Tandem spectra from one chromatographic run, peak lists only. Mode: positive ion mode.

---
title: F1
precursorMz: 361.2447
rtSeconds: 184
productMz: [83.0511,144.0997,115.0756,99.0807,143.0729,286.1939,127.0728,151.1104,123.1134,133.1066]
I: [100,32,20,9,7,7,7,7,7,7]

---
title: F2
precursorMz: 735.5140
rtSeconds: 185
productMz: [577.4022,578.4142,592.4113,416.2990,158.1175,476.3182,188.0617,586.1256,102.0963,374.9808]
I: [100,36,31,25,25,13,13,13,12,12]

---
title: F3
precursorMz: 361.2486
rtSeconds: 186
productMz: [83.0510,115.0747,144.0971,102.0517,142.1218,84.0529,242.1733,336.4168,102.0941,172.1314]
I: [100,44,15,8,7,6,6,6,6,6]

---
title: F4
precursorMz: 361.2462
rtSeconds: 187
productMz: [83.0516,115.0759,144.1012,268.1882,99.0840,127.0749,116.0802,282.1951,145.0998,250.1793]
I: [100,68,50,14,13,11,10,10,9,8]

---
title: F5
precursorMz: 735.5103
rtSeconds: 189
productMz: [735.5002,577.4048,578.4042,434.3138,559.4042,592.4019,622.0255,585.0138,476.3224,83.0505]
I: [100,24,17,13,12,11,7,6,5,4]

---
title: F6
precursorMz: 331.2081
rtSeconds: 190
productMz: [331.2073,329.1811,149.0535,207.1318,290.9668,273.8854,142.0978,171.1547,152.0890,201.9958]
I: [100,14,13,10,9,9,9,8,8,8]

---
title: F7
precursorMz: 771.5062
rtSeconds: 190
productMz: [771.5018,596.3984,407.0020,499.1647,595.4040,177.8745,697.0922,645.2839,670.1776,656.4025]
I: [100,17,14,13,13,12,12,12,11,11]

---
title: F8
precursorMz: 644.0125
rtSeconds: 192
productMz: [644.0093,580.1104,531.8621,570.5827,335.8971,289.8480,458.9857,395.1971,449.1796,271.0758]
I: [100,12,12,11,10,10,10,9,8,8]

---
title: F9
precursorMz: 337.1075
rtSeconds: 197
productMz: [257.1261,313.2055,306.0358,303.1327,316.0622,331.2076,118.0002,250.1315,189.1042,246.1650]
I: [100,54,49,34,33,32,30,28,27,27]

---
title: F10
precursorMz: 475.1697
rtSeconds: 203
productMz: [299.1339,475.1658,300.1436,281.8947,325.9260,245.0781,328.1183,468.9448,403.1703,189.0133]
I: [100,58,24,12,12,11,11,11,10,10]

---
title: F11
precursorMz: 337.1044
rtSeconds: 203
productMz: [337.1019,268.0766,259.1711,318.1371,335.1471,175.0315,234.9606,314.1517,285.2836,239.9452]
I: [100,10,9,9,9,8,8,8,7,7]

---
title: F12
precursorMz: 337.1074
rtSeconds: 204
productMz: [146.1034,290.0297,292.0890,326.0284,234.8970,323.8132,306.0099,312.9126,132.1037,113.0580]
I: [100,94,74,74,65,54,50,50,48,46]

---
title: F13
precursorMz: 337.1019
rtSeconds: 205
productMz: [337.0999,331.2098,319.0822,224.9270,309.0824,234.1048,249.9998,213.0186,335.1732,286.1126]
I: [100,16,10,10,8,8,8,7,7,7]

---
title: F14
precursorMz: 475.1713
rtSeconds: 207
productMz: [299.1368,475.1665,300.1415,456.4866,430.1000,239.1176,434.7516,413.0498,416.9125,323.2018]
I: [100,40,35,14,12,11,10,9,9,9]

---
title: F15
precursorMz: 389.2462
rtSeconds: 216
productMz: [389.2496,348.9995,326.9492,196.9185,215.0194,344.8980,180.8739,295.1734,340.1494,341.4159]
I: [100,13,13,12,12,12,11,11,11,11]

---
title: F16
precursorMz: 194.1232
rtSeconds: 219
productMz: [135.0433,178.9533,179.0628,173.0740,161.0094,148.9673,186.9446,139.0496,169.1939,161.0644]
I: [100,45,31,30,29,27,27,21,20,19]

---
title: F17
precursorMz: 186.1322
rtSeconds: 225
productMz: [163.1146,181.1243,75.0270,145.1032,181.9430,146.0412,149.0947,157.0056,114.9936,109.0437]
I: [100,41,19,14,11,10,9,9,8,8]

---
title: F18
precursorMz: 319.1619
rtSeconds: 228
productMz: [301.1534,302.1568,299.1432,229.1320,300.1410,273.1627,212.0829,226.1221,211.9503,287.1267]
I: [100,38,34,21,19,16,14,12,12,11]

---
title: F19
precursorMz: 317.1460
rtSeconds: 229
productMz: [299.1367,149.0590,300.1397,301.1497,241.1318,299.0733,276.9204,258.1392,306.1449,288.0264]
I: [100,50,29,25,12,11,11,9,9,8]

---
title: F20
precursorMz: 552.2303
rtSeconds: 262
productMz: [529.2146,413.2347,493.1966,530.2211,395.2297,431.2451,511.1988,531.2175,494.2023,449.2635]
I: [100,44,35,27,27,25,20,18,16,16]

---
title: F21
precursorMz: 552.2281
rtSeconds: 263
productMz: [529.2139,413.2362,511.2021,530.2222,395.2256,431.2434,269.1006,512.1914,414.2406,531.2159]
I: [100,51,50,22,20,19,17,13,9,9]

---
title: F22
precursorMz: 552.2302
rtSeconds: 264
productMz: [529.2136,530.2231,413.2328,493.1929,511.2009,431.2513,395.2235,414.2408,512.2027,432.2513]
I: [100,37,36,33,27,19,15,13,11,11]

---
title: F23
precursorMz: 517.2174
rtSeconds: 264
productMz: [142.9388,517.2211,441.0544,353.8375,430.9466,162.1195,449.9727,260.0347,514.2859,177.0454]
I: [100,36,10,10,10,9,9,9,9,9]

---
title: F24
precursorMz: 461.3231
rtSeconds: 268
productMz: [461.3235,250.9337,119.0901,112.9939,229.0611,361.1467,294.8002,340.0887,229.1245,355.2066]
I: [100,12,10,9,8,8,8,8,8,8]

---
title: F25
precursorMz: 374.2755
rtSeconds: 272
productMz: [355.2627,356.2660,239.1781,374.2758,245.1512,159.1156,254.1989,145.1014,213.1628,173.1304]
I: [100,30,9,9,8,7,7,6,6,4]

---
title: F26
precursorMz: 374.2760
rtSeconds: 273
productMz: [355.2613,356.2636,239.1780,245.1529,213.1634,374.2740,254.2011,199.1443,337.2486,159.1156]
I: [100,34,9,9,9,7,6,5,5,4]

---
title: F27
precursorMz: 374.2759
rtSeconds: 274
productMz: [355.2621,356.2651,239.1775,185.1318,273.1812,245.1523,374.2752,254.2030,227.1789,159.1140]
I: [100,31,10,10,9,8,7,7,6,6]

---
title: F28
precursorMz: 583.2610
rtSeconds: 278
productMz: [583.2549,297.1224,298.1230,238.1099,345.1789,269.1292,432.5168,248.0221,297.0857,449.2017]
I: [100,74,18,14,11,10,9,9,9,9]

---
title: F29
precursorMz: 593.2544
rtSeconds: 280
productMz: [180.1003,343.1624,303.1779,555.2633,591.3162,181.1013,371.1629,573.2750,344.1677,591.3542]
I: [100,91,63,35,24,21,17,17,17,17]

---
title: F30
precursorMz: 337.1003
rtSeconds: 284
productMz: [191.0333,258.0689,252.1102,260.0094,286.0455,241.0960,134.0264,235.0512,177.0868,294.0314]
I: [100,91,72,66,66,55,49,49,47,47]

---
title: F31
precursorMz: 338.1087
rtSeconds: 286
productMz: [338.1086,177.9324,285.1223,295.2000,330.9163,84.0754,319.1972,281.1547,331.2218,135.0678]
I: [100,60,55,52,50,47,47,45,45,43]

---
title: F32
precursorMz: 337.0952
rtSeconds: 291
productMz: [267.0524,156.8854,279.2013,314.1277,147.1237,113.1003,109.1002,139.0255,206.9262,228.9255]
I: [100,88,88,88,81,78,75,75,75,75]

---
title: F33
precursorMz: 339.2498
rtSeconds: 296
productMz: [337.1012,131.9921,277.1329,311.1790,293.8535,141.1640,85.0326,249.1261,330.9904,269.0679]
I: [100,12,12,12,11,11,10,10,10,10]

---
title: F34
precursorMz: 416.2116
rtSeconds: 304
productMz: [119.0851,135.0816,147.0658,256.9694,331.2040,416.2164,121.0904,400.2949,127.1089,354.6988]
I: [100,11,6,6,6,5,4,4,4,4]

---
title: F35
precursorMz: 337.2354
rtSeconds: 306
productMz: [337.2382,299.0938,330.0301,304.9411,273.0015,267.9278,253.1162,335.1980,245.1053,294.0470]
I: [100,44,41,37,34,31,30,29,28,27]

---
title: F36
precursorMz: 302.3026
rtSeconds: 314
productMz: [302.3020,204.9781,282.2806,256.2738,147.1221,106.0814,248.0887,283.0609,280.0991,118.9226]
I: [100,11,9,8,8,7,7,7,7,6]

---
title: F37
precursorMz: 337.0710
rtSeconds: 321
productMz: [193.1664,261.9635,264.2276,321.2886,333.2136,295.1891,83.0867,270.9806,302.0943,141.0646]
I: [100,78,76,76,76,73,70,70,70,68]

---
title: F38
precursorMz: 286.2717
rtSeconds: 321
productMz: [270.2791,286.2696,240.2716,268.2654,81.0721,246.0114,226.2468,213.8158,225.1998,252.2558]
I: [100,76,22,20,13,11,10,10,9,9]

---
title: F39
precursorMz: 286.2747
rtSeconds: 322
productMz: [270.2791,240.2655,268.2986,252.2664,205.0458,137.1276,235.2337,254.1528,168.9976,268.1822]
I: [100,40,14,12,10,9,9,9,8,8]

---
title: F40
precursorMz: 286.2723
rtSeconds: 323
productMz: [270.2769,286.2712,240.2691,252.2682,268.2590,103.0776,86.0661,97.1034,203.0210,190.9580]
I: [100,69,61,35,24,13,12,10,10,9]

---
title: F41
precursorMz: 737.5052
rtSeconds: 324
productMz: [737.5050,396.8805,400.0266,646.2053,493.1941,144.9257,276.9504,530.8572,621.0568,697.0848]
I: [100,10,6,6,6,5,5,5,5,5]

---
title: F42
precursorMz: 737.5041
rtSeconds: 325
productMz: [737.5051,385.1650,733.5971,696.6406,312.0984,377.0022,158.9727,208.0481,557.1313,642.9147]
I: [100,4,3,3,3,3,2,2,2,2]

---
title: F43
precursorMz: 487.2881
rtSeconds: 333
productMz: [487.2867,324.2843,437.1864,460.2175,350.2048,85.0299,110.0760,456.2283,216.0242,139.0179]
I: [100,13,12,11,10,9,9,9,9,8]

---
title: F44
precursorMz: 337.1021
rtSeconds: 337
productMz: [337.1046,331.2233,116.9966,223.9520,99.1180,255.0266,290.0789,335.2184,84.9628,217.1915]
I: [100,13,8,7,6,6,6,6,6,6]

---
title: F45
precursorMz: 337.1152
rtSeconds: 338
productMz: [265.9989,301.8745,84.9630,140.0695,164.0196,295.1244,84.0061,335.1693,102.9692,331.2113]
I: [100,85,80,70,67,67,65,65,58,58]

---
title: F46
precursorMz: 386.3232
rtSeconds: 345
productMz: [386.3241,85.0307,133.0651,384.1817,330.0281,384.3141,202.1009,237.1628,328.2590,221.0582]
I: [100,25,23,10,9,9,8,8,8,7]

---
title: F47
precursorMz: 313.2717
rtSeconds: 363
productMz: [95.0863,97.0680,152.0663,268.2985,151.0131,298.3124,85.0296,109.0992,131.0848,266.2753]
I: [100,65,60,60,58,58,56,56,56,54]

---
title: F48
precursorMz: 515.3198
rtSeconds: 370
productMz: [515.3229,459.2495,104.1088,513.8174,198.9686,460.2492,451.2120,314.2749,510.0721,476.8049]
I: [100,53,20,17,9,8,7,7,6,6]

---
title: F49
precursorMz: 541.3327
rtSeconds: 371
productMz: [541.3326,539.3347,497.7759,95.0848,281.2047,286.0663,507.7105,516.9561,448.1504,174.8668]
I: [100,11,8,8,8,7,7,7,7,7]

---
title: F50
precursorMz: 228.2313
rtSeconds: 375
productMz: [228.2283,187.9858,192.1842,221.1454,86.0988,223.1021,206.1040,124.0766,88.0782,216.1629]
I: [100,13,12,12,11,11,10,9,8,8]

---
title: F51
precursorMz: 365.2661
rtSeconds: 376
productMz: [365.2650,363.2580,143.0773,144.1104,263.0747,317.0150,170.0904,345.3181,357.2354,136.0825]
I: [100,9,4,4,3,3,3,3,3,3]

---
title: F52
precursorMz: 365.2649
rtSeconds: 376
productMz: [365.2657,363.3383,363.2534,345.3307,325.1074,273.9478,341.1231,329.1915,334.1050,216.0245]
I: [100,12,6,3,3,3,3,2,2,2]

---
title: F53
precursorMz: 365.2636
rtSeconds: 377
productMz: [365.2652,363.3355,345.3239,359.2542,273.1590,363.2921,202.0563,363.2475,301.8659,303.9231]
I: [100,11,10,10,9,7,6,6,6,6]

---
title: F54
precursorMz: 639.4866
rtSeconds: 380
productMz: [339.2188,357.2309,639.4886,375.2422,340.2235,321.2096,358.2325,322.2123,341.2261,375.1918]
I: [100,96,74,31,21,13,9,6,5,5]

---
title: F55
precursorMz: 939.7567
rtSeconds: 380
productMz: [639.4891,357.2308,640.4925,339.2205,375.2407,641.4939,345.2368,340.2237,358.2340,321.2091]
I: [100,43,40,38,21,9,8,8,7,7]

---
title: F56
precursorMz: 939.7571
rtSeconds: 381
productMz: [639.4877,640.4918,357.2294,339.2198,375.2416,641.4956,321.2080,340.2225,358.2345,376.2459]
I: [100,41,37,26,13,10,10,9,5,5]

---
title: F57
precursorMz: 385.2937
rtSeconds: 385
productMz: [385.2902,148.0558,302.3575,85.0319,367.3340,95.8845,101.0618,299.1224,331.2051,340.9663]
I: [100,12,12,11,11,9,9,9,8,8]

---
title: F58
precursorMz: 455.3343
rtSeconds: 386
productMz: [455.3367,313.2711,314.2773,282.2831,452.3116,436.2736,452.3849,198.0555,417.6780,339.9165]
I: [100,22,14,8,8,7,7,6,6,5]

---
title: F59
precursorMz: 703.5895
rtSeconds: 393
productMz: [184.0726,185.0771,644.0129,86.0971,665.2600,566.5624,601.1322,642.9683,236.9383,182.1221]
I: [100,8,6,5,4,4,4,4,3,3]

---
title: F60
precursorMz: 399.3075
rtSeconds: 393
productMz: [85.0302,399.3117,341.2687,377.7680,380.0138,241.2476,242.2381,184.0722,373.6761,391.0328]
I: [100,77,27,23,22,20,20,19,19,18]

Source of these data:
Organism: Homo sapiens
MS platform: impact
Material: feces
Extract: ethanol-water (9:1)
Time: day 12
Clinical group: healthy
Method: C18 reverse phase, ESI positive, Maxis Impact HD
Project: Malawi Legume Study
Tags: Stool, metabolomics
